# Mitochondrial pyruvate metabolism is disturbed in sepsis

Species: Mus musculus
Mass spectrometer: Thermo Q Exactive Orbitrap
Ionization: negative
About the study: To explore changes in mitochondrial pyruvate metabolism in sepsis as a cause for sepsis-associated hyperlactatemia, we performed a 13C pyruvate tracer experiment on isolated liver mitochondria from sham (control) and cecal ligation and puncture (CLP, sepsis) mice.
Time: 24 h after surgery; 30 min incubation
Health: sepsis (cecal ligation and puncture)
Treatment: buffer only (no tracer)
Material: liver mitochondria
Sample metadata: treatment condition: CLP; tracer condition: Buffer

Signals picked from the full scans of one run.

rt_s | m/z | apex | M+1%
1325 | 161.046 | 7.2e6 | -
1325 | 169.051 | 4.9e5 | -
1325 | 337.284 | 4.9e5 | -
1326 | 311.139 | 1.0e6 | -
1328 | 130.944 | 1.2e7 | -
1328 | 284.222 | 4.2e6 | -
1328 | 125.061 | 2.1e6 | -
1329 | 272.186 | 5.9e6 | 17
1329 | 199.097 | 9.0e5 | -
1329 | 169.050 | 4.7e5 | -
1329 | 325.248 | 4.9e5 | -
1330 | 285.225 | 6.5e5 | -
1332 | 510.329 | 4.4e5 | -
1333 | 154.124 | 7.9e5 | -
1333 | 273.181 | 5.8e5 | -
1334 | 158.119 | 7.5e6 | -
1334 | 268.118 | 3.4e6 | -
1334 | 286.238 | 2.2e6 | -
1335 | 230.103 | 6.1e6 | 10
1335 | 198.113 | 2.3e6 | -
1336 | 161.046 | 8.0e6 | -
1336 | 382.549 | 4.9e6 | -
1336 | 224.129 | 4.5e6 | 14
1336 | 185.082 | 3.0e6 | -
1336 | 168.139 | 2.0e6 | 10
1336 | 767.110 | 1.7e6 | -
1336 | 99.009 | 1.1e6 | -
1336 | 395.148 | 6.9e5 | -
1336 | 159.122 | 6.7e5 | -
1336 | 269.121 | 5.1e5 | -
1336 | 316.175 | 4.8e5 | -
1336 | 788.088 | 7.0e5 | -
1337 | 227.176 | 1.5e6 | -
1337 | 231.171 | 5.3e5 | -
1337 | 201.124 | 1.4e6 | -
1339 | 766.106 | 6.9e6 | -
1340 | 161.046 | 6.5e6 | -
1340 | 196.061 | 4.3e6 | 9
1341 | 226.108 | 1.6e6 | 13
1341 | 383.051 | 1.1e6 | -
1341 | 286.128 | 8.5e5 | -
1341 | 191.020 | 2.1e6 | -
1342 | 464.105 | 6.3e5 | -
1342 | 88.988 | 6.3e5 | -
1343 | 255.134 | 6.7e5 | -
1343 | 174.113 | 1.2e6 | -
1343 | 99.009 | 1.1e6 | -
1344 | 168.989 | 1.2e6 | -
1344 | 147.030 | 1.2e6 | -
1344 | 212.979 | 6.9e5 | -
1347 | 237.160 | 9.6e5 | -
1347 | 161.046 | 7.6e6 | -
1348 | 240.124 | 4.9e6 | 14
1348 | 269.087 | 9.2e6 | -
1349 | 142.087 | 3.8e6 | -
1349 | 99.009 | 1.1e6 | -
1349 | 213.124 | 2.6e6 | 10
1349 | 283.118 | 1.1e6 | -
1349 | 254.085 | 8.0e5 | -
1351 | 283.165 | 5.2e5 | -
1351 | 314.269 | 7.9e5 | -
1352 | 169.050 | 4.6e5 | -
1353 | 266.139 | 1.4e6 | 16
1353 | 230.139 | 1.3e6 | 13
1354 | 274.201 | 1.4e6 | 18
1356 | 271.246 | 1.1e6 | -
1356 | 808.116 | 4.2e6 | 28
1356 | 403.554 | 1.9e6 | 28
1358 | 209.166 | 8.0e6 | 13
1358 | 201.077 | 2.0e6 | -
1358 | 99.009 | 9.5e5 | -
1359 | 228.160 | 1.3e7 | -
1361 | 255.171 | 4.7e5 | -
1362 | 270.243 | 6.1e6 | -
1362 | 185.129 | 1.3e6 | -
1362 | 271.056 | 6.3e5 | -
1363 | 209.129 | 6.3e5 | -
1364 | 269.087 | 9.7e6 | -
1364 | 214.144 | 1.1e7 | -
1365 | 169.051 | 4.8e5 | -
1367 | 260.149 | 8.3e6 | 12
1367 | 278.115 | 1.7e6 | 13
1367 | 302.159 | 1.1e6 | -
1367 | 264.123 | 1.4e6 | -
1367 | 212.137 | 9.1e5 | -
1370 | 178.087 | 1.1e6 | -
1370 | 343.258 | 7.7e5 | -
1370 | 139.113 | 6.7e5 | -
1370 | 86.061 | 4.8e5 | -
1370 | 501.281 | 4.7e5 | -
1370 | 128.080 | 4.5e5 | -
1370 | 230.175 | 1.5e6 | -
1371 | 358.058 | 5.6e5 | -
1371 | 285.189 | 4.7e5 | -
1371 | 183.102 | 3.0e6 | -
1372 | 258.134 | 1.3e7 | 14
1372 | 100.934 | 9.6e6 | -
1372 | 127.076 | 5.2e6 | -
1372 | 113.061 | 2.7e6 | -
1372 | 85.030 | 2.4e6 | -
1372 | 99.009 | 1.2e6 | -
1372 | 330.154 | 7.0e5 | -
1373 | 284.186 | 3.0e6 | -
1373 | 115.076 | 1.9e6 | -
1373 | 254.103 | 1.2e6 | -
1376 | 210.077 | 1.0e7 | 12
1377 | 212.136 | 6.3e5 | -
1378 | 99.009 | 1.1e6 | -
1379 | 285.181 | 1.4e6 | 17
1379 | 455.275 | 1.4e6 | 26
1379 | 73.030 | 6.0e6 | 3
1379 | 169.087 | 2.7e6 | 11
1379 | 327.264 | 2.0e6 | -
1379 | 156.139 | 1.9e6 | 11
1379 | 471.271 | 7.4e5 | 32
1379 | 441.260 | 6.5e5 | -
1380 | 425.264 | 1.8e6 | 26
1380 | 422.202 | 1.4e6 | -
1380 | 328.048 | 7.4e5 | -
1380 | 498.318 | 5.1e5 | -
1381 | 441.296 | 1.1e6 | -
1381 | 294.131 | 9.5e5 | -
1381 | 237.124 | 5.6e5 | -
1382 | 226.138 | 6.9e5 | -
1383 | 511.339 | 6.8e5 | -
1383 | 226.150 | 1.7e6 | -
1383 | 226.137 | 1.2e6 | -
1384 | 100.934 | 1.0e7 | -
1385 | 467.276 | 5.5e5 | -
1385 | 312.144 | 4.7e5 | -
1385 | 439.280 | 4.0e6 | 26
1385 | 125.097 | 7.8e5 | -
1385 | 437.222 | 4.6e5 | -
1385 | 485.286 | 4.6e5 | -
1386 | 469.291 | 2.2e6 | 26
1386 | 226.138 | 1.9e6 | -
1386 | 241.108 | 7.1e5 | -
1386 | 239.148 | 5.1e5 | -
1386 | 188.093 | 1.9e6 | -
1386 | 220.134 | 6.8e5 | -
1386 | 415.244 | 5.1e5 | -
1387 | 228.148 | 2.0e6 | -
1387 | 226.138 | 2.3e6 | -
1387 | 298.165 | 1.7e6 | 18
1388 | 453.296 | 8.2e6 | -
1388 | 455.312 | 1.9e6 | 28
1388 | 226.134 | 6.2e5 | -
1388 | 512.334 | 5.5e5 | -
1388 | 226.180 | 4.9e5 | -
1389 | 497.323 | 4.7e5 | -
1389 | 238.144 | 3.4e6 | -
1389 | 475.278 | 8.0e5 | 24
1389 | 262.121 | 5.5e5 | -
1390 | 322.131 | 1.5e6 | -
1390 | 209.105 | 1.1e6 | -
1390 | 525.354 | 1.0e6 | -
1390 | 388.196 | 4.5e5 | -
1390 | 436.218 | 3.2e6 | 17
1390 | 454.299 | 2.3e6 | -
1390 | 227.142 | 1.6e6 | -
1390 | 271.165 | 5.7e5 | -
1390 | 194.082 | 5.3e5 | -
1391 | 308.146 | 1.8e6 | 17
1392 | 481.291 | 1.2e6 | -
1392 | 450.296 | 5.6e5 | -
1393 | 507.344 | 2.1e6 | 27
1393 | 224.148 | 6.8e5 | -
1393 | 580.433 | 5.5e5 | -
1394 | 354.282 | 1.5e6 | -
1395 | 260.149 | 1.1e7 | 13
1395 | 161.046 | 8.1e6 | -
1395 | 223.145 | 5.1e6 | -
1395 | 201.113 | 1.9e6 | -
1395 | 165.056 | 6.5e5 | -
1395 | 172.134 | 5.4e5 | -
1396 | 353.279 | 7.4e6 | -
1396 | 270.243 | 5.9e6 | 17
1396 | 328.248 | 1.0e6 | -
1396 | 354.063 | 1.0e6 | -
1396 | 225.100 | 7.2e5 | -
1398 | 315.118 | 7.4e5 | -
1398 | 283.137 | 6.1e5 | -
1398 | 539.334 | 5.4e5 | -
1398 | 244.118 | 1.6e6 | 14
1398 | 262.180 | 9.5e5 | -
1400 | 271.154 | 1.0e6 | -
1401 | 282.134 | 3.4e6 | -
1401 | 224.092 | 1.2e6 | -
1402 | 180.103 | 2.3e6 | -
1402 | 372.201 | 1.1e6 | 19
1402 | 325.175 | 7.0e5 | -
1404 | 210.113 | 5.8e6 | -
1404 | 314.196 | 2.3e6 | -
1404 | 241.192 | 1.0e6 | -
1405 | 301.212 | 1.5e6 | -
1406 | 245.158 | 6.3e5 | -
1408 | 185.118 | 7.6e5 | -
1409 | 244.155 | 5.0e6 | -
1409 | 314.160 | 1.3e6 | 22
1409 | 300.144 | 1.0e6 | -
